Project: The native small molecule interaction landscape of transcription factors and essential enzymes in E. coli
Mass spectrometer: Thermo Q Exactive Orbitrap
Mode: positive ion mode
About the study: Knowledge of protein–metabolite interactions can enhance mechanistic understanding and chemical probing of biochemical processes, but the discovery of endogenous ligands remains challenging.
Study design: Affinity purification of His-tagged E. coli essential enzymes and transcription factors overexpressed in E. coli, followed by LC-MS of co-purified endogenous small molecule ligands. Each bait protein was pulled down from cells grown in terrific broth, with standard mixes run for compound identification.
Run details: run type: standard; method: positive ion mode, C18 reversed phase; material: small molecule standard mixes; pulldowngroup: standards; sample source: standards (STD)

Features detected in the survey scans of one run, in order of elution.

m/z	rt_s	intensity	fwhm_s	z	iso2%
295.969	32	2.4e5	5	-	-
214.970	32	2.4e5	8	-	-
368.903	32	2.4e5	8	-	-
336.877	32	2.4e5	8	-	-
340.871	32	2.4e5	7	-	-
190.946	32	2.3e5	7	-	-
266.963	32	2.2e5	4	-	-
259.024	32	2.2e5	7	-	-
428.907	32	2.1e5	4	-	-
337.884	32	2.0e5	7	-	-
372.969	32	2.0e5	5	-	-
162.951	32	1.9e5	10	-	-
168.020	32	1.9e5	4	-	-
250.923	32	1.9e5	6	-	-
236.972	32	1.9e5	4	-	-
347.982	32	1.8e5	4	-	-
262.972	32	1.7e5	4	-	-
332.882	32	1.7e5	6	-	-
247.930	32	1.7e5	6	-	-
415.898	32	1.6e5	5	-	-
253.973	32	1.5e5	4	-	-
226.970	32	1.5e5	4	-	-
383.911	32	1.4e5	5	-	-
356.885	32	1.4e5	5	-	-
217.955	32	1.3e5	7	-	-
201.991	32	9.9e4	5	-	-
356.954	32	9.2e4	4	-	-
225.969	32	8.8e4	4	-	-
328.980	32	7.3e4	4	-	-
174.951	33	3.1e5	7	-	-
271.966	33	2.5e5	6	-	-
233.026	33	2.3e5	5	-	-
286.932	33	2.2e5	8	-	-
284.983	33	2.2e5	5	-	-
227.975	33	2.0e5	15	-	-
185.993	33	1.9e5	4	-	-
238.960	33	1.9e5	7	-	-
157.990	33	1.9e5	6	-	-
264.953	33	1.9e5	5	-	-
378.890	33	1.3e5	5	-	-
233.462	33	1.2e5	5	-	-
328.872	33	1.2e5	14	-	-
366.886	33	1.2e5	7	-	-
261.954	33	1.1e5	5	-	-
303.023	33	9.6e4	5	-	-
458.806	33	7.5e4	5	-	-
312.876	33	7.0e4	4	-	-
371.892	34	3.1e5	7	-	-
199.004	34	2.7e5	6	-	-
482.994	34	2.4e5	4	-	-
272.980	34	2.4e5	8	-	-
375.883	34	2.3e5	7	-	-
278.871	34	2.1e5	7	-	-
370.940	34	2.0e5	9	-	-
278.921	34	2.0e5	5	-	-
390.865	34	1.9e5	8	-	-
216.966	34	1.8e5	7	-	-
182.999	34	1.6e5	5	-	-
238.071	34	1.5e5	5	-	-
251.975	34	1.4e5	14	-	-
430.811	34	1.2e5	7	-	-
306.984	34	1.1e5	6	-	-
309.889	34	9.5e4	12	-	-
529.778	34	7.8e4	14	-	-
181.969	34	7.3e4	5	-	-
444.926	35	2.9e5	5	-	-
244.980	35	2.7e5	7	-	-
220.955	35	2.6e5	16	-	-
340.891	35	2.4e5	7	-	-
372.902	35	2.3e5	15	-	-
388.912	35	2.2e5	5	-	-
273.999	35	2.2e5	6	-	-
163.959	35	2.1e5	13	-	-
275.925	35	2.1e5	8	-	-
311.889	35	2.0e5	9	-	-
182.977	35	2.0e5	13	-	-
329.029	35	2.0e5	4	-	-
264.983	35	1.9e5	5	-	-
241.967	35	1.9e5	7	-	-
219.465	35	1.8e5	6	-	-
407.043	35	1.8e5	4	-	-
490.864	35	1.7e5	8	-	-
317.007	35	1.7e5	4	-	-
462.869	35	1.7e5	5	-	-
218.951	35	1.6e5	7	-	-
294.885	35	1.6e5	9	-	-
323.869	35	1.5e5	8	-	-
268.444	35	1.5e5	6	-	-
175.959	35	1.5e5	10	-	-
458.842	35	1.5e5	6	-	-
288.926	35	1.5e5	10	-	-
439.808	35	1.4e5	8	-	-
282.964	35	1.4e5	10	-	-
256.444	35	1.3e5	6	-	-
298.996	35	1.3e5	4	-	-
326.892	35	1.2e5	8	-	-
394.810	35	1.2e5	8	-	-
356.976	35	1.2e5	5	-	-
206.970	35	1.2e5	10	-	-
510.885	35	1.1e5	7	-	-
194.117	35	9.7e4	5	-	-
415.874	35	9.6e4	10	-	-
269.427	35	8.9e4	6	-	-
484.805	35	8.9e4	5	-	-
172.970	35	8.8e4	5	-	-
344.909	35	8.7e4	8	-	-
394.916	35	7.4e4	5	-	-
252.981	35	6.5e4	7	-	-
182.941	36	3.1e5	10	-	-
292.926	36	2.7e5	15	-	-
396.806	36	2.4e5	13	-	-
429.853	36	2.2e5	16	-	-
314.847	36	2.0e5	17	-	-
197.956	36	1.9e5	20	-	-
266.920	36	1.9e5	9	-	-
472.821	36	1.8e5	7	-	-
225.963	36	1.6e5	6	-	-
181.011	36	1.5e5	13	-	-
205.001	36	1.5e5	11	-	-
223.980	36	1.4e5	16	-	-
185.042	36	1.3e5	15	-	-
268.886	36	1.3e5	11	-	-
500.824	36	1.3e5	13	-	-
542.736	36	1.3e5	7	-	-
197.980	36	1.3e5	5	-	-
283.933	36	1.1e5	11	-	-
356.902	36	1.0e5	13	-	-
454.834	36	8.8e4	9	-	-
221.014	36	8.5e4	8	-	-
354.924	36	7.4e4	6	-	-
422.874	36	7.1e4	6	-	-
235.965	36	5.4e4	17	-	-
303.960	37	3.0e5	4	-	-
341.915	37	3.0e5	13	-	-
327.900	37	2.9e5	16	-	-
330.979	37	2.9e5	4	-	-
367.997	37	2.8e5	4	-	-
289.982	37	2.4e5	5	-	-
261.021	37	2.4e5	9	-	-
304.947	37	2.4e5	4	-	-
207.969	37	2.2e5	14	-	-
354.008	37	2.1e5	4	-	-
193.970	37	2.0e5	21	-	-
164.970	37	1.9e5	16	-	-
306.906	37	1.8e5	18	-	-
410.854	37	1.5e5	17	-	-
393.929	37	1.5e5	4	-	-
328.937	37	1.3e5	9	-	-
163.922	37	9.5e4	16	-	-
239.003	37	9.0e4	10	-	-
230.994	37	8.9e4	22	-	-
461.825	37	7.5e4	12	-	-
154.947	37	6.8e4	9	-	-
208.977	37	6.6e4	11	-	-
317.892	37	6.4e4	13	-	-
352.890	38	3.0e5	4	-	-
245.952	38	2.3e5	5	-	-
243.986	38	2.3e5	6	-	-
165.938	38	2.1e5	24	-	-
391.882	38	2.0e5	6	-	-
457.848	38	1.9e5	17	-	-
227.942	38	1.6e5	5	-	-
245.046	38	1.5e5	5	-	-
200.952	38	1.3e5	19	-	-
215.991	38	1.3e5	5	-	-
277.978	38	1.1e5	5	-	-
244.973	38	1.1e5	20	-	-
370.901	38	1.1e5	5	-	-
152.951	38	1.1e5	22	-	-
316.902	38	8.9e4	11	-	-
159.007	38	7.5e4	18	-	-
312.986	38	2.0e5	5	-	-
195.960	38	1.6e5	15	-	-
328.908	38	9.0e4	10	-	-
380.902	39	2.2e5	6	-	-
249.004	39	1.6e5	24	-	-
165.007	39	8.3e4	21	-	-
234.972	39	7.4e4	5	-	-
213.001	39	7.3e4	25	-	-
294.955	39	4.6e4	10	-	-
440.008	40	3.1e5	5	-	-
199.021	40	2.4e5	15	-	-
451.958	40	1.5e5	5	-	-
320.899	40	1.4e5	7	-	-
306.028	40	9.1e4	4	-	-
210.948	40	8.9e4	130	-	-
195.993	40	8.5e4	19	-	-
205.029	40	7.4e4	5	-	-
334.855	40	4.8e4	10	-	-
225.886	40	4.3e4	130	-	-
432.871	41	9.9e4	16	-	-
202.964	41	8.7e4	8	-	-
428.894	41	8.0e4	15	-	-
262.983	41	7.4e4	131	-	-
226.923	41	7.1e4	61	-	-
335.838	41	6.2e4	58	-	-
175.018	41	5.7e4	49	-	-
206.977	41	4.4e4	5	-	-
181.987	42	8.6e4	75	-	-
207.876	42	7.8e4	96	-	-
